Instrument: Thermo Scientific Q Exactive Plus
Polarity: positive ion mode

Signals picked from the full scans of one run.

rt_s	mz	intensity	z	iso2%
813	500.3590	9.3e5	-	-
813	675.4758	6.1e5	2	-
814	462.3207	2.2e6	1	-
814	317.2085	1.3e6	-	-
814	614.4098	3.5e6	1	-
814	353.1771	2.7e6	1	38
814	478.3474	2.6e6	2	-
814	526.3940	2.5e6	1	-
814	245.2263	1.9e6	-	-
814	259.2460	1.8e6	-	-
814	394.2036	1.4e6	-	-
814	211.1691	1.0e6	-	-
814	193.1585	9.7e5	-	-
814	225.1848	8.5e5	-	-
814	197.1534	8.0e5	-	-
814	512.4148	7.9e5	-	-
814	656.4572	7.8e5	-	-
814	97.1011	7.0e5	-	-
814	97.4236	6.4e5	-	-
814	83.0856	6.1e5	-	-
815	330.2636	1.4e6	-	-
815	89.0584	1.4e6	-	-
815	707.4544	1.2e6	1	-
815	631.4497	1.2e6	2	-
815	685.4720	9.3e5	1	-
815	795.5423	8.8e5	1	-
815	773.5609	8.4e5	1	-
815	653.4624	8.2e5	2	-
815	247.2266	7.4e5	-	-
815	572.4002	6.4e5	2	-
816	456.3342	3.7e6	2	-
816	424.3627	3.3e6	1	-
816	482.3682	3.2e6	1	-
816	151.0963	3.2e6	-	-
816	195.1224	2.0e6	-	-
816	468.3882	1.8e6	-	-
816	380.3360	1.8e6	-	-
816	89.0600	1.6e6	-	-
816	239.1487	1.6e6	-	-
816	85.1015	1.3e6	-	-
816	85.1001	1.3e6	-	-
816	417.2610	9.8e5	-	-
816	267.2317	8.5e5	-	-
817	438.3420	3.5e6	-	-
817	322.2738	2.2e6	-	-
817	272.2583	1.6e6	-	-
817	850.6074	1.6e6	-	-
817	425.8080	1.5e6	2	-
817	587.4234	1.4e6	2	-
817	387.2841	1.4e6	2	-
817	609.4366	1.4e6	2	-
817	436.7993	9.0e5	-	-
817	501.3540	7.2e5	1	-
817	506.3606	6.7e5	2	-
818	532.3836	1.3e6	-	-
818	99.0136	6.3e5	-	-
818	395.7977	6.0e5	-	-
818	806.5824	3.1e6	1	-
818	412.3084	3.0e6	2	-
818	488.3576	1.9e6	1	-
818	403.7951	1.3e6	2	-
818	565.4102	1.1e6	2	-
818	394.3162	9.6e5	-	-
819	444.3315	4.4e6	1	-
819	361.2346	4.2e6	1	-
819	405.2608	2.4e6	-	-
819	383.2789	1.4e6	-	-
819	227.1277	1.3e6	-	-
820	835.1834	6.6e5	-	-
820	219.1743	5.9e5	-	-
821	628.4259	2.3e6	1	-
821	543.3969	1.5e6	2	-
821	723.4857	9.7e5	-	-
821	644.4572	7.1e5	1	-
821	270.2426	6.2e5	-	-
822	600.4309	1.2e6	1	-
822	700.4832	9.4e5	1	-
823	716.5140	1.7e6	1	-
823	679.4589	1.6e6	1	-
823	521.3837	1.6e6	2	-
823	297.2422	1.5e6	1	-
823	657.4774	1.4e6	1	-
823	279.2316	1.3e6	-	-
823	319.2241	6.9e5	-	-
824	499.3712	2.0e6	2	-
824	110.5216	9.8e5	-	-
824	572.3998	7.8e5	2	-
824	490.8575	6.1e5	2	-
824	700.4464	6.0e5	1	-
825	635.4329	4.2e6	1	-
825	613.4512	3.2e6	1	-
825	477.3575	1.9e6	2	-
825	788.5710	1.2e6	1	-
825	439.3564	1.5e6	-	-
825	550.3863	8.6e5	2	-
826	569.4249	4.9e6	1	-
826	279.1588	3.2e6	1	-
826	149.0231	2.0e6	-	-
826	478.3467	1.4e6	2	-
826	528.3734	7.5e5	2	-
